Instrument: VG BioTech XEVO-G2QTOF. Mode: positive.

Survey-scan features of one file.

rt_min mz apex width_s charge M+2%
1.63 344.095 4.8e2 4 - -
1.63 146.080 2.6e2 1 - -
1.63 158.002 1.6e2 3 - -
1.63 293.034 1.2e2 3 - -
1.64 163.940 1.5e2 2 - -
1.65 232.156 2.7e2 3 - -
1.65 130.052 1.8e2 4 - -
1.65 229.162 1.7e2 2 - -
1.65 381.077 1.3e2 5 - -
1.65 202.949 1.3e2 2 - -
1.65 130.966 5.5e2 23 - -
1.65 211.065 2.1e2 2 - -
1.65 277.034 1.7e2 2 - -
1.66 332.132 2.6e2 1 - -
1.66 159.967 1.7e2 2 - -
1.66 186.076 1.3e2 1 - -
1.66 151.033 1.2e2 3 - -
1.66 228.967 3.3e2 3 - -
1.66 143.959 2.9e2 1 - -
1.66 130.007 1.4e2 3 - -
1.66 278.122 1.4e2 2 - -
1.66 163.943 1.4e2 3 - -
1.67 146.167 1.8e2 3 - -
1.67 85.027 1.6e2 2 - -
1.67 201.956 1.6e2 2 - -
1.68 232.158 2.8e2 3 - -
1.68 113.963 2.5e2 2 - -
1.68 110.007 1.2e2 5 - -
1.68 169.976 1.3e2 2 - -
1.68 128.950 3.0e2 10 - -
1.68 163.939 1.5e2 3 - -
1.68 146.161 1.3e2 7 - -
1.69 135.945 2.5e2 3 - -
1.69 159.969 1.4e2 5 - -
1.72 130.049 4.7e2 7 - -
1.72 145.052 1.9e2 9 - -
1.73 277.068 3.7e2 6 - -
1.73 278.124 2.4e2 2 - -
1.73 182.980 1.9e2 5 - -
1.73 270.134 1.8e2 3 - -
1.73 151.038 1.2e2 6 - -
1.74 145.048 2.7e2 5 - -
1.74 202.143 2.3e2 9 - -
1.74 410.050 1.2e2 2 - -
1.75 292.027 3.1e2 4 - -
1.75 85.028 1.6e2 5 - -
1.75 116.070 1.4e2 6 - -
1.75 136.075 1.4e2 5 - -
1.76 127.037 3.4e2 2 - -
1.76 101.023 2.1e2 4 - -
1.76 174.112 1.7e2 7 - -
1.76 165.049 1.5e2 6 - -
1.77 202.952 1.6e2 3 - -
1.77 336.054 1.4e2 7 - -
1.77 205.069 1.2e2 5 - -
1.78 228.122 3.7e2 5 - -
1.78 165.055 3.3e2 5 - -
1.78 498.194 2.9e2 8 - -
1.78 230.156 1.8e2 5 - -
1.78 321.100 1.7e2 6 - -
1.78 302.124 1.4e2 6 - -
1.79 166.070 6.0e2 7 - -
1.79 418.213 3.2e2 7 - -
1.79 188.056 2.5e2 6 - -
1.79 613.146 1.9e2 5 - -
1.79 204.066 1.6e2 7 - -
1.81 418.204 5.3e2 6 - -
1.81 406.205 4.8e2 5 - -
1.81 93.070 2.6e2 7 - -
1.81 170.080 2.3e2 11 - -
1.81 142.049 2.0e2 7 - -
1.82 170.046 5.6e2 8 - -
1.82 328.127 3.7e2 6 - -
1.82 416.198 3.4e2 7 - -
1.82 498.203 3.1e2 4 - -
1.82 130.086 2.4e2 7 - -
1.82 203.084 1.5e2 5 - -
1.83 307.088 5.3e2 8 - -
1.83 415.205 5.1e2 6 - -
1.83 388.189 4.0e2 6 - -
1.83 352.134 2.7e2 6 - -
1.83 278.123 2.0e2 6 - -
1.83 118.086 1.3e2 7 - -
1.83 352.149 1.3e2 5 - -
1.86 128.951 3.2e2 11 - -
1.86 399.070 2.5e2 7 - -
1.86 242.156 2.0e2 10 - -
1.86 227.098 1.4e2 5 - -
1.87 98.057 1.7e2 5 - -
1.87 202.953 1.6e2 6 - -
1.87 396.022 1.5e2 5 - -
1.87 206.102 1.5e2 5 - -
1.87 330.110 1.2e2 9 - -
1.88 308.089 2.0e2 8 - -
1.88 151.034 1.5e2 9 - -
1.88 98.061 1.4e2 6 - -
1.89 188.130 4.0e2 2 - -
1.89 317.063 1.6e2 2 - -
1.89 259.067 2.4e2 4 - -
1.89 299.157 1.3e2 1 - -
1.89 421.133 1.2e2 4 - -
1.90 186.075 5.7e2 7 - -
1.90 152.059 2.5e2 4 - -
1.90 171.994 2.4e2 2 - -
1.90 143.031 2.2e2 4 - -
1.90 305.166 1.5e2 4 - -
1.90 146.056 1.5e2 10 - -
1.90 299.084 1.2e2 6 - -
1.91 256.153 5.9e2 9 - -
1.91 152.055 3.9e2 3 - -
1.91 316.078 1.6e2 6 - -
1.92 287.121 2.7e2 6 - -
1.92 179.077 2.0e2 9 - -
1.92 533.122 1.5e2 2 - -
1.93 178.085 4.5e2 5 - -
1.93 299.067 2.6e2 3 - -
1.93 82.065 1.8e2 3 - -
1.93 212.054 1.8e2 9 - -
1.93 157.046 1.5e2 3 - -
1.94 122.069 2.2e2 7 - -
1.94 116.070 1.8e2 10 - -
1.94 113.962 1.5e2 3 - -
1.95 169.975 2.1e2 12 - -
1.95 346.125 1.5e2 6 - -
1.95 467.046 1.5e2 7 - -
1.95 166.052 1.2e2 7 - -
1.96 183.066 3.7e2 5 - -
1.96 186.956 3.4e2 6 - -
1.96 151.037 1.7e2 8 - -
1.99 141.957 4.0e2 5 - -
1.99 111.019 3.8e2 4 - -
1.99 150.056 3.4e2 5 - -
1.99 668.197 3.1e2 4 - -
1.99 337.090 2.7e2 5 - -
1.99 211.060 2.6e2 4 - -
1.99 426.024 1.8e2 6 - -
1.99 198.077 1.6e2 14 - -
2.00 184.063 3.2e2 5 - -
2.00 411.064 2.7e2 7 - -
2.00 165.057 2.7e2 6 - -
2.00 313.090 2.2e2 7 - -
2.00 302.098 1.4e2 7 - -
2.00 150.052 1.4e2 5 - -
2.00 253.127 1.3e2 6 - -
2.00 169.981 1.3e2 8 - -
2.00 144.062 1.3e2 8 - -
2.01 356.102 2.3e2 5 - -
2.01 131.071 1.7e2 2 - -
2.02 163.086 5.7e2 4 - -
2.02 230.101 3.7e2 4 - -
2.02 161.083 1.5e2 4 - -
2.02 143.032 1.3e2 6 - -
2.02 275.108 1.2e2 4 - -
2.04 410.159 2.4e2 6 - -
2.04 129.054 2.1e2 11 - -
2.05 145.049 5.6e2 4 - -
2.05 480.243 4.8e2 4 - -
2.05 353.134 4.1e2 6 - -
2.05 85.028 3.1e2 5 - -
2.05 211.098 2.7e2 5 - -
2.05 192.064 2.6e2 5 - -
2.05 229.110 2.5e2 5 - -
2.05 137.060 1.8e2 9 - -
2.05 460.214 1.7e2 3 - -
2.05 434.198 1.7e2 4 - -
2.05 148.060 1.3e2 6 - -
2.05 213.086 1.2e2 4 - -
2.07 318.041 4.3e2 7 - -
2.07 127.039 3.1e2 5 - -
2.07 163.058 2.2e2 8 - -
2.07 306.037 1.9e2 3 - -
2.07 110.019 1.5e2 9 - -
2.07 101.023 1.4e2 5 - -
2.07 478.224 1.4e2 4 - -
2.07 190.143 3.3e2 3 - -
2.07 319.048 2.8e2 7 - -
2.07 119.034 1.9e2 4 - -
2.07 149.022 1.4e2 6 - -
2.07 172.095 1.2e2 10 - -
2.09 233.982 3.3e2 2 - -
2.09 166.071 1.6e2 5 - -
2.09 200.087 1.4e2 7 - -
2.09 153.054 3.4e2 5 - -
2.09 307.083 2.4e2 5 - -
2.09 168.062 1.9e2 5 - -
2.09 192.100 1.8e2 9 - -
2.09 180.100 1.5e2 5 - -
2.10 186.955 3.6e2 4 - -
2.10 476.127 2.5e2 3 - -
2.10 181.086 2.0e2 8 - -
2.10 310.186 1.5e2 6 - -
2.10 308.086 1.4e2 4 - -
2.10 349.085 1.3e2 8 - -
2.13 138.090 5.6e2 5 - -
2.13 352.233 2.9e2 4 - -
2.13 678.178 1.7e2 6 - -
2.13 271.076 2.4e2 5 - -
2.13 88.112 1.9e2 1 - -
2.13 169.973 1.5e2 9 - -
2.14 411.071 3.0e2 9 - -
2.14 131.066 2.0e2 4 - -
2.14 624.175 1.6e2 3 - -
2.15 302.069 4.7e2 2 - -
2.15 411.077 3.1e2 6 - -
2.15 301.151 2.7e2 4 - -
2.15 195.067 2.0e2 2 - -
2.15 426.029 1.7e2 3 - -
2.15 173.076 1.7e2 2 - -
2.15 197.048 1.6e2 2 - -
2.15 182.118 1.6e2 4 - -
2.15 190.106 5.3e2 3 - -
2.15 678.189 1.7e2 7 - -
2.16 152.074 2.0e2 3 - -
2.16 353.077 1.6e2 5 - -
2.17 337.093 2.4e2 3 - -
2.17 152.065 1.2e2 3 - -
2.17 139.038 5.5e2 5 - -
2.17 313.090 2.3e2 2 - -
2.17 151.033 1.8e2 3 - -
2.17 127.572 1.8e2 5 - -
2.17 412.066 1.5e2 3 - -
2.18 139.037 5.0e2 2 - -
2.18 353.087 3.4e2 2 - -
2.18 206.114 1.2e2 3 - -
2.18 328.195 6.1e2 3 - -
2.18 467.051 3.6e2 5 - -
2.18 533.209 2.5e2 3 - -
2.18 147.065 2.1e2 5 - -
2.18 179.071 1.9e2 5 - -
2.18 202.052 1.4e2 2 - -
2.18 179.031 1.4e2 3 - -
2.18 717.262 1.2e2 2 - -
2.19 345.148 4.1e2 3 - -
2.19 157.048 2.8e2 6 - -
2.19 356.096 1.9e2 4 - -
2.19 259.133 1.8e2 3 - -
2.19 111.021 1.7e2 5 - -
2.19 373.113 3.1e2 5 - -
2.19 168.065 1.8e2 7 - -
2.19 113.963 1.4e2 2 - -
2.19 195.113 1.3e2 2 - -
2.20 225.087 4.4e2 3 - -
2.20 182.984 3.7e2 9 - -
2.20 128.951 2.3e2 9 - -
2.20 141.056 1.7e2 4 - -
2.21 206.049 3.7e2 4 - -
2.21 373.201 3.4e2 3 - -
2.21 532.199 2.8e2 3 - -
2.21 369.100 2.3e2 4 - -
2.22 400.146 2.6e2 1 - -
2.22 169.978 1.9e2 6 - -
2.22 371.145 3.6e2 5 - -
2.22 190.141 3.2e2 6 - -
2.22 373.192 2.6e2 3 - -
2.22 141.956 2.3e2 3 - -
2.22 676.168 1.8e2 3 - -
2.22 84.043 1.7e2 3 - -
2.22 155.072 1.6e2 4 - -
2.23 356.104 2.8e2 5 - -
2.23 382.044 1.9e2 5 - -
2.23 110.017 1.8e2 5 - -
2.23 139.074 1.8e2 7 - -
2.23 458.157 1.5e2 3 - -
2.23 198.077 1.2e2 4 - -
2.24 151.074 4.9e2 4 - -
2.24 382.038 4.4e2 4 - -
2.24 166.066 3.3e2 2 - -
2.24 746.176 2.4e2 2 - -
2.24 163.076 2.1e2 3 - -
2.24 392.189 2.0e2 5 - -
2.24 316.138 1.6e2 4 - -
2.24 164.042 1.5e2 2 - -
2.24 97.028 1.4e2 10 - -
2.24 135.044 5.0e2 6 - -
2.24 147.043 4.1e2 4 - -
2.24 382.029 3.2e2 3 - -
2.24 191.071 3.0e2 3 - -
2.24 145.047 2.2e2 8 - -
2.24 138.055 2.2e2 5 - -
2.24 153.054 2.1e2 6 - -
2.24 353.083 2.0e2 5 - -
2.24 111.017 1.5e2 4 - -
2.28 512.219 6.1e2 3 - -
2.28 131.048 3.6e2 4 - -
2.29 121.065 4.7e2 4 - -
2.29 138.092 3.6e2 3 - -
2.29 168.064 1.8e2 6 - -
2.29 362.153 1.7e2 6 - -
2.29 192.062 1.7e2 6 - -
2.29 289.089 3.2e2 7 - -
2.29 304.144 2.9e2 3 - -
2.29 395.131 1.7e2 3 - -
2.29 173.079 1.5e2 4 - -
2.29 413.048 1.4e2 6 - -
2.30 355.096 2.1e2 4 - -
2.30 200.089 2.0e2 5 - -
2.30 135.569 1.8e2 3 - -
2.30 142.083 1.3e2 4 - -
2.30 514.221 1.3e2 3 - -
2.31 376.135 5.9e2 5 - -
2.31 347.145 3.7e2 10 - -
2.31 394.176 2.7e2 4 - -
2.31 127.075 2.3e2 8 - -
2.31 362.136 1.8e2 7 - -
2.31 133.028 1.7e2 6 - -
2.31 377.143 1.6e2 6 - -
2.31 169.045 1.4e2 5 - -
2.31 158.570 1.4e2 5 - -
2.31 195.122 1.4e2 5 - -
2.32 188.039 3.8e2 4 - -
2.32 339.155 2.5e2 4 - -
2.32 128.950 2.4e2 5 - -
2.32 806.182 2.1e2 5 - -
2.32 240.126 1.9e2 5 - -
2.32 394.158 1.8e2 4 - -
2.32 199.097 1.7e2 2 - -
2.32 148.062 1.6e2 7 - -
2.32 154.989 1.5e2 8 - -
2.33 221.089 2.4e2 4 - -
2.33 174.057 1.3e2 5 - -
2.34 183.065 5.7e2 6 - -
2.34 141.958 3.6e2 22 - -
2.34 169.975 2.0e2 7 - -
2.34 369.134 1.5e2 3 - -
2.34 113.061 1.4e2 18 - -
2.34 431.064 1.2e2 3 - -
2.36 356.157 5.7e2 2 - -
2.36 158.083 2.5e2 4 - -
2.36 310.014 2.3e2 3 - -
2.36 183.086 1.8e2 4 - -
2.36 208.131 1.5e2 5 - -
2.36 202.048 1.3e2 4 - -
2.37 227.102 5.9e2 3 - -
2.37 169.979 3.4e2 7 - -
2.37 210.081 1.3e2 5 - -
2.37 430.046 1.2e2 4 - -
2.37 159.965 1.4e2 6 - -
2.38 385.112 2.5e2 5 - -
2.39 169.049 4.2e2 6 - -
2.39 147.040 1.8e2 5 - -
2.39 181.046 1.8e2 5 - -
2.39 125.060 1.4e2 4 - -
2.39 127.077 1.2e2 6 - -
2.41 177.055 3.9e2 6 - -
2.41 369.122 2.3e2 4 - -
2.41 331.074 1.9e2 5 - -
2.41 138.056 1.9e2 8 - -
2.41 240.156 1.4e2 4 - -
2.41 659.170 1.3e2 5 - -
2.42 137.024 3.5e2 5 - -
2.42 344.111 1.5e2 5 - -
2.42 156.067 1.4e2 6 - -
2.43 393.108 1.9e2 9 - -
2.43 195.067 1.7e2 11 - -
2.43 154.087 1.5e2 7 - -
2.45 356.145 5.3e2 4 - -
2.45 692.165 4.7e2 10 - -
2.45 164.071 4.5e2 3 - -
2.45 317.100 3.5e2 4 - -
2.45 143.069 1.8e2 8 - -
2.45 319.136 1.4e2 6 - -
2.46 306.160 3.7e2 4 - -
2.46 689.165 1.7e2 12 - -
2.46 209.538 1.4e2 2 - -
2.46 219.049 4.4e2 6 - -
2.46 164.068 3.0e2 1 - -
2.46 409.145 2.3e2 4 - -
2.46 193.070 1.7e2 11 - -
2.46 693.159 1.6e2 6 - -
2.46 202.947 1.3e2 6 - -
2.46 677.175 1.3e2 6 - -
2.47 306.155 4.9e2 6 - -
2.47 365.124 4.8e2 5 - -
2.47 165.112 2.5e2 3 - -
2.47 341.070 2.1e2 4 - -
2.47 321.139 1.3e2 4 - -
2.47 369.110 1.3e2 4 - -
2.48 365.117 5.0e2 3 - -
2.48 705.165 4.0e2 2 - -
2.48 182.981 2.6e2 5 - -
2.48 372.219 2.3e2 4 - -
2.48 111.020 2.0e2 3 - -
2.48 153.091 1.5e2 8 - -
2.48 131.070 1.3e2 4 - -
2.48 195.031 1.3e2 3 - -
2.49 515.117 5.9e2 5 - -
2.49 710.210 2.0e2 4 - -
2.49 331.085 1.7e2 2 - -
2.49 129.054 1.5e2 3 - -
2.50 661.169 5.5e2 4 - -
2.50 709.190 3.7e2 5 - -
2.50 530.192 1.8e2 2 - -
2.50 709.216 1.7e2 4 - -
2.50 181.088 1.5e2 9 - -
2.50 710.184 1.4e2 6 - -
2.50 130.047 1.3e2 7 - -
2.50 186.957 3.6e2 6 - -
2.50 677.248 2.4e2 3 - -
2.51 174.183 3.6e2 2 - -
2.51 707.172 3.4e2 7 - -
